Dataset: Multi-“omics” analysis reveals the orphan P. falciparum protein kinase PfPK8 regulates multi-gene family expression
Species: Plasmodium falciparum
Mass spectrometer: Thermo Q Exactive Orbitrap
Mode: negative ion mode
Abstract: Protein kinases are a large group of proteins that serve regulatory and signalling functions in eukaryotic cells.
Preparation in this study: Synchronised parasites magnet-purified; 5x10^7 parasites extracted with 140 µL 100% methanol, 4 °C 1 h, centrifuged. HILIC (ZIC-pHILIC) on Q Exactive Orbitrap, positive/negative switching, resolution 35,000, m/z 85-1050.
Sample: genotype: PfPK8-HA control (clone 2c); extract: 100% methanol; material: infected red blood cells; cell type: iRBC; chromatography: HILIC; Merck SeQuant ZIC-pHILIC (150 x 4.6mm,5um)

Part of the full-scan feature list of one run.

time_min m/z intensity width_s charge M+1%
3.97 339.254 1.9e5 6 - -
3.97 91.176 1.6e5 5 - -
3.97 465.094 1.6e5 7 - -
3.97 383.244 7.2e4 6 - -
3.97 418.073 6.1e4 13 - -
3.98 285.222 1.5e5 27 - -
4.00 299.026 4.1e5 32 1 27
4.00 664.524 3.6e5 22 - -
4.00 869.575 2.8e5 22 - -
4.00 491.091 2.0e5 10 1 29
4.00 239.129 1.6e5 8 - -
4.00 662.509 1.5e5 16 - -
4.00 298.247 1.3e5 8 - -
4.00 330.273 1.2e5 12 - -
4.00 894.587 1.1e5 4 - -
4.00 271.118 9.4e4 8 - -
4.00 867.560 5.8e4 13 - -
4.00 239.202 5.2e4 5 - -
4.02 765.524 3.6e5 39 - -
4.02 313.202 3.5e5 13 - -
4.02 638.508 3.4e5 27 - -
4.02 281.281 3.1e5 6 - -
4.02 737.496 2.9e5 13 - -
4.02 311.223 2.5e5 9 - -
4.02 299.259 2.5e5 12 - -
4.02 112.994 2.3e5 14 - -
4.02 489.304 2.0e5 5 - -
4.02 841.544 1.7e5 8 - -
4.02 297.082 1.7e5 7 - -
4.02 488.309 1.5e5 8 - -
4.02 710.477 1.2e5 7 - -
4.02 647.617 1.1e5 18 - -
4.02 164.061 1.1e5 5 - -
4.02 369.227 1.1e5 6 - -
4.02 343.249 6.3e4 14 - -
4.02 103.015 4.8e4 15 - -
4.03 373.044 2.6e5 18 - -
4.03 536.505 1.9e5 21 1 28
4.03 225.186 1.6e5 9 - -
4.03 91.019 6.8e4 20 - -
4.03 371.219 6.2e4 10 - -
4.03 355.213 5.9e4 6 - -
4.03 98.967 4.6e4 25 - -
4.05 277.181 3.9e5 10 - -
4.05 297.207 2.6e5 10 - -
4.05 355.285 1.8e5 10 - -
4.05 311.099 1.6e5 8 - -
4.05 154.087 1.5e5 11 - -
4.05 341.196 1.4e5 6 - -
4.05 295.228 1.2e5 6 - -
4.05 225.150 1.1e5 5 - -
4.05 221.155 1.1e5 7 - -
4.05 283.315 8.2e4 10 - -
4.05 649.631 6.3e4 9 - -
4.05 302.242 6.2e4 5 - -
4.05 119.050 4.9e4 17 - -
4.06 870.585 2.9e5 24 1 50
4.06 726.507 1.9e5 11 1 33
4.06 872.599 1.3e5 11 - -
4.06 369.301 1.1e5 20 - -
4.06 814.526 1.1e5 16 - -
4.06 177.139 5.9e4 10 - -
4.08 804.581 4.2e5 40 - -
4.08 283.290 3.6e5 19 - -
4.08 661.505 3.5e5 30 - -
4.08 255.255 3.4e5 11 - -
4.08 300.045 3.2e5 32 - -
4.08 667.551 2.6e5 20 - -
4.08 750.545 2.5e5 45 - -
4.08 237.080 2.4e5 4 - -
4.08 117.056 2.0e5 16 - -
4.08 802.561 1.9e5 15 - -
4.08 144.067 1.3e5 9 - -
4.08 277.144 1.2e5 8 - -
4.08 374.044 1.2e5 11 - -
4.08 105.038 1.1e5 12 - -
4.08 170.131 1.1e5 11 - -
4.08 273.207 1.0e5 8 - -
4.08 179.056 6.3e4 14 - -
4.08 191.136 5.6e4 9 - -
4.08 113.024 4.6e4 14 - -
4.09 840.540 3.2e5 24 - -
4.09 730.539 2.9e5 32 - -
4.09 341.270 2.7e5 9 - -
4.09 635.489 1.9e5 27 1 63
4.09 343.053 1.6e5 16 - -
4.09 690.506 1.5e5 5 - -
4.09 659.490 1.4e5 20 - -
4.09 309.172 1.1e5 8 - -
4.09 405.313 1.0e5 17 - -
4.09 259.155 9.3e4 5 - -
4.09 273.170 9.2e4 6 - -
4.09 94.067 5.0e4 6 - -
4.11 167.038 3.0e5 39 - -
4.11 271.228 2.8e5 12 - -
4.11 283.192 2.5e5 14 - -
4.11 497.335 2.5e5 18 - -
4.11 213.161 2.2e5 62 - -
4.11 728.524 1.4e5 48 - -
4.11 648.628 1.2e5 6 - -
4.11 90.953 1.1e5 11 - -
4.11 316.076 9.4e4 22 - -
4.11 686.477 5.5e4 6 - -
4.12 211.134 2.2e5 7 - -
4.12 315.218 1.2e5 12 - -
4.12 723.505 1.0e5 6 - -
4.12 169.087 5.3e4 9 - -
4.12 137.941 5.2e4 7 - -
4.12 432.034 5.0e4 13 - -
4.12 255.072 4.8e4 11 - -
4.14 832.573 2.4e5 8 - -
4.14 417.071 1.7e5 23 - -
4.14 297.012 1.5e5 17 - -
4.14 778.527 1.3e5 6 - -
4.14 327.181 1.1e5 8 - -
4.14 242.057 1.1e5 11 - -
4.14 239.092 1.1e5 7 - -
4.14 609.474 9.3e4 7 - -
4.14 375.063 5.1e4 8 - -
4.14 150.009 4.9e4 5 - -
4.15 640.524 1.9e5 19 - -
4.15 267.160 1.5e5 8 - -
4.15 257.212 1.2e5 9 - -
4.15 722.513 1.1e5 20 - -
4.17 731.542 1.3e5 13 - -
4.17 254.076 1.1e5 11 - -
4.17 221.049 1.1e5 6 - -
4.17 803.566 1.0e5 7 - -
4.17 729.529 9.1e4 11 - -
4.17 838.559 8.7e4 6 - -
4.17 315.254 8.4e4 14 - -
4.17 215.165 8.3e4 11 - -
4.17 242.039 7.7e4 3 - -
4.17 644.598 7.5e4 25 - -
4.17 328.257 6.7e4 5 - -
4.17 94.067 4.7e4 6 - -
4.18 688.491 3.6e5 59 - -
4.18 269.176 2.7e5 11 - -
4.18 850.612 2.3e5 190 - -
4.18 197.118 1.6e5 7 - -
4.18 193.051 1.4e5 13 - -
4.18 85.029 1.1e5 19 - -
4.18 751.547 1.0e5 11 - -
4.18 90.953 1.0e5 4 - -
4.18 211.145 6.1e4 11 - -
4.20 834.589 4.1e5 152 1 39
4.20 376.279 2.9e5 30 - -
4.20 255.269 2.7e5 7 - -
4.20 283.306 2.2e5 14 - -
4.20 91.288 1.5e5 22 - -
4.20 257.151 1.4e5 6 - -
4.20 313.165 1.2e5 10 - -
4.20 781.544 1.0e5 11 - -
4.20 165.026 7.4e4 8 - -
4.20 94.291 6.5e4 9 - -
4.20 833.583 4.9e4 19 - -
4.20 544.270 4.9e4 9 - -
4.21 255.205 3.9e5 10 1 14
4.21 91.177 3.1e5 102 - -
4.21 646.614 2.6e5 36 - -
4.21 112.977 2.5e5 11 - -
4.21 283.290 2.2e5 13 - -
4.21 163.123 2.0e5 11 - -
4.21 413.197 1.9e5 28 - -
4.21 805.579 1.8e5 17 - -
4.21 746.563 1.5e5 7 - -
4.21 223.005 1.3e5 10 - -
4.21 239.034 1.2e5 10 - -
4.21 301.202 9.8e4 5 - -
4.21 183.139 9.1e4 6 - -
4.21 226.026 8.2e4 20 - -
4.23 778.567 1.2e5 8 - -
4.23 201.150 1.2e5 7 - -
4.23 703.512 9.6e4 12 - -
4.23 727.516 5.9e4 22 - -
4.24 443.248 1.5e5 16 - -
4.24 851.616 1.0e5 8 - -
4.24 247.170 8.9e4 6 - -
4.26 255.160 3.1e5 11 - -
4.26 253.144 2.0e5 10 - -
4.26 668.556 1.1e5 9 - -
4.26 611.489 1.1e5 5 - -
4.26 758.572 1.1e5 16 - -
4.26 830.588 1.0e5 13 - -
4.26 651.521 9.7e4 21 - -
4.26 193.100 5.2e4 7 - -
4.27 524.299 3.6e5 13 1 35
4.27 522.284 3.2e5 12 1 38
4.27 807.559 3.1e5 55 1 67
4.27 399.250 2.4e5 52 - -
4.27 780.539 2.1e5 35 - -
4.27 279.123 1.8e5 25 - -
4.27 206.163 1.4e5 32 - -
4.27 243.197 1.2e5 9 - -
4.27 90.953 1.1e5 8 - -
4.27 123.902 1.0e5 14 - -
4.27 245.139 1.0e5 8 - -
4.27 165.058 8.7e4 21 - -
4.27 273.134 8.6e4 15 - -
4.27 221.155 8.1e4 4 - -
4.27 373.260 7.9e4 8 - -
4.29 187.134 1.3e5 7 - -
4.29 619.288 1.1e5 8 - -
4.29 225.114 9.8e4 5 - -
4.31 257.139 4.3e5 13 1 18
4.31 313.238 3.6e5 10 1 20
4.31 287.186 1.3e5 10 - -
4.31 183.103 1.2e5 6 - -
4.31 679.505 1.2e5 5 - -
4.31 595.288 9.8e4 11 - -
4.31 838.557 8.5e4 8 - -
4.32 280.265 3.3e5 50 - -
4.32 156.116 3.3e5 6 - -
4.32 336.327 1.8e5 59 - -
4.32 112.996 1.6e5 7 - -
4.32 299.150 1.1e5 12 - -
4.32 103.040 6.8e4 14 - -
4.34 241.144 2.6e5 10 - -
4.34 112.977 2.2e5 7 - -
4.35 301.166 1.8e5 21 - -
4.35 177.121 9.9e4 7 - -
4.35 121.041 8.4e4 28 - -
4.35 769.562 8.3e4 7 - -
4.35 395.244 8.1e4 15 - -
4.35 250.145 7.2e4 18 - -
4.37 763.563 3.9e5 40 - -
4.37 179.056 1.3e5 7 - -
4.37 698.481 8.5e4 8 - -
4.37 273.170 8.0e4 12 - -
4.37 114.990 7.5e4 25 - -
4.37 259.118 7.0e4 10 - -
4.37 173.082 6.7e4 23 - -
4.37 94.291 5.8e4 12 - -
4.38 255.197 1.9e5 5 - -
4.38 749.532 1.5e5 19 - -
4.38 689.495 1.3e5 42 - -
4.38 91.288 1.3e5 105 - -
4.38 231.160 7.7e4 7 - -
4.38 367.224 6.8e4 8 - -
4.40 255.261 3.1e5 12 1 13
4.40 283.297 2.6e5 13 - -
4.40 229.181 1.4e5 8 - -
4.40 761.529 1.1e5 5 - -
4.40 355.249 1.0e5 8 - -
4.40 231.124 9.2e4 14 - -
4.41 281.265 1.1e5 27 - -
4.41 285.134 1.1e5 11 - -
4.41 697.480 8.0e4 10 - -
4.41 145.087 7.8e4 4 - -
4.41 874.677 6.9e4 16 - -
4.43 283.238 1.5e5 6 - -
4.43 90.953 9.3e4 6 - -
4.43 282.280 8.8e4 7 - -
4.43 94.067 4.7e4 16 - -
4.45 112.978 2.3e5 9 - -
4.45 571.289 2.2e5 11 1 33
4.45 729.527 8.4e4 6 - -
4.45 217.144 7.9e4 11 - -
4.45 149.609 6.8e4 7 - -
4.45 165.030 4.7e4 19 - -
4.46 208.062 3.8e5 8 1 9
4.46 149.108 2.8e5 10 - -
4.46 233.155 2.8e5 47 - -
4.46 91.022 2.2e5 8 - -
4.46 187.007 9.9e4 7 - -
4.46 803.566 8.4e4 6 - -
4.46 112.999 6.9e4 7 - -
4.48 243.124 4.3e5 14 1 11
4.48 341.233 8.9e4 6 - -
4.49 357.301 3.1e5 46 - -
4.49 224.093 2.4e5 8 - -
4.49 173.118 1.8e5 7 - -
4.49 152.018 1.2e5 24 - -
4.49 761.532 1.2e5 15 - -
4.49 311.140 8.9e4 9 - -
4.49 110.008 8.4e4 20 - -
4.49 735.530 7.5e4 18 - -
4.49 723.502 7.0e4 8 - -
4.49 400.253 6.2e4 24 - -
4.51 125.097 1.3e5 8 - -
4.51 211.098 1.1e5 11 - -
4.51 226.181 1.0e5 11 - -
4.51 686.477 7.4e4 28 - -
4.51 239.140 6.5e4 14 - -
4.52 163.076 2.3e5 9 - -
4.52 169.087 8.6e4 8 - -
4.52 684.461 6.4e4 13 - -
4.54 227.129 2.7e5 13 - -
4.54 215.165 1.4e5 9 - -
4.54 526.293 8.8e4 6 - -
4.55 327.217 7.6e4 11 - -
4.55 170.113 7.2e4 8 - -
4.57 112.977 2.5e5 4 - -
4.57 283.231 2.5e5 14 - -
4.57 91.022 1.8e5 13 - -
4.57 131.091 1.1e5 26 - -
4.57 824.591 8.8e4 23 - -
4.59 271.119 1.4e5 9 - -
4.59 259.155 8.8e4 7 - -
4.59 90.953 8.3e4 19 - -
4.59 330.273 7.5e4 32 - -
4.59 186.122 7.1e4 3 - -
4.59 671.465 6.0e4 7 - -
4.59 149.082 5.9e4 18 - -
4.60 284.114 9.6e4 8 - -
4.60 401.291 6.9e4 6 - -
4.60 414.201 5.2e4 11 - -
4.60 88.062 4.6e4 6 - -
4.62 229.108 4.3e5 12 1 15
4.62 142.100 3.6e5 8 - -
4.62 584.357 1.7e5 13 1 42
4.62 500.278 1.1e5 13 - -
4.62 94.291 6.4e4 17 - -
4.62 211.145 5.9e4 16 - -
4.62 296.296 5.2e4 16 - -
4.63 582.341 2.8e5 14 1 30
4.63 480.309 2.0e5 16 - -
4.63 193.123 4.9e4 15 - -
4.65 478.294 3.9e5 15 1 27
4.65 386.237 1.7e5 15 - -
4.65 237.080 1.2e5 4 - -
4.65 142.602 8.2e4 8 - -
4.65 358.304 7.8e4 32 - -
4.65 155.108 7.7e4 9 - -
4.65 894.588 7.3e4 9 - -
4.65 255.124 6.5e4 9 - -
4.65 221.154 6.5e4 14 - -
4.65 119.050 6.2e4 6 - -
4.65 337.331 6.1e4 29 - -
4.66 242.176 4.1e5 8 - -
4.66 701.512 6.8e4 10 - -
4.66 137.941 5.8e4 10 - -
4.68 476.278 1.5e5 12 - -
4.68 271.167 1.1e5 14 - -
4.68 111.082 9.0e4 7 - -
4.68 283.223 8.9e4 6 - -
4.68 114.990 7.3e4 8 - -
4.68 163.105 7.2e4 7 - -
4.68 481.312 6.3e4 6 - -
4.68 311.235 5.8e4 9 - -
4.68 112.972 5.7e4 30 - -
4.68 158.082 5.4e4 11 - -
4.69 112.994 2.6e5 4 - -
4.69 112.979 2.0e5 6 - -
4.69 474.263 1.5e5 9 1 25
4.69 201.150 1.2e5 7 - -
4.69 568.362 1.1e5 12 - -
4.69 580.325 1.0e5 10 - -
4.69 268.083 6.9e4 5 - -
4.69 125.900 6.4e4 6 - -
4.71 207.012 1.8e5 12 - -
4.71 219.175 1.4e5 168 - -
4.71 203.129 1.1e5 10 - -
4.71 570.378 7.1e4 6 - -
4.72 213.113 3.3e5 9 - -
4.72 448.308 1.8e5 8 - -
4.72 214.145 1.4e5 8 - -
4.72 257.103 1.0e5 13 - -
4.72 874.677 7.2e4 9 - -
4.72 94.291 5.0e4 13 - -
4.74 556.325 3.8e5 10 1 23
4.74 178.051 2.5e5 8 - -
4.74 540.331 2.2e5 12 1 38
4.74 255.114 1.3e5 7 - -
4.74 156.097 1.2e5 6 - -
4.74 391.285 1.2e5 7 - -
4.74 300.193 8.5e4 5 - -
4.74 245.139 7.5e4 15 - -
4.74 671.466 6.6e4 4 - -
4.75 112.977 2.7e5 6 - -
4.75 526.317 2.6e5 7 1 29
4.75 154.087 2.1e5 6 - -
4.75 283.290 1.7e5 21 - -
4.75 313.202 1.7e5 8 - -
4.75 542.346 1.4e5 8 - -
4.75 331.188 1.4e5 6 - -
4.75 145.087 1.4e5 10 - -
4.75 243.171 1.4e5 6 - -
4.75 97.066 1.2e5 6 - -
4.75 674.315 1.1e5 4 - -
4.75 231.124 1.1e5 9 - -
4.75 723.504 1.1e5 7 - -
4.75 485.262 1.1e5 6 - -
4.75 512.300 1.1e5 6 - -
4.75 590.294 1.0e5 5 - -
4.75 243.087 1.0e5 4 - -
4.75 134.061 9.3e4 6 - -
4.75 468.307 8.2e4 4 - -
4.77 199.098 3.8e5 6 - -
4.77 411.274 3.3e5 4 2 53
4.77 384.845 2.7e5 5 - -
4.77 311.131 2.6e5 4 - -
4.77 596.404 2.0e5 5 - -
4.77 193.051 1.9e5 6 - -
4.77 299.186 1.9e5 6 - -
4.77 267.614 1.8e5 5 - -
4.77 648.337 1.8e5 5 - -
4.77 484.300 1.6e5 6 - -
4.77 187.134 1.5e5 5 - -
4.77 189.113 1.4e5 6 - -
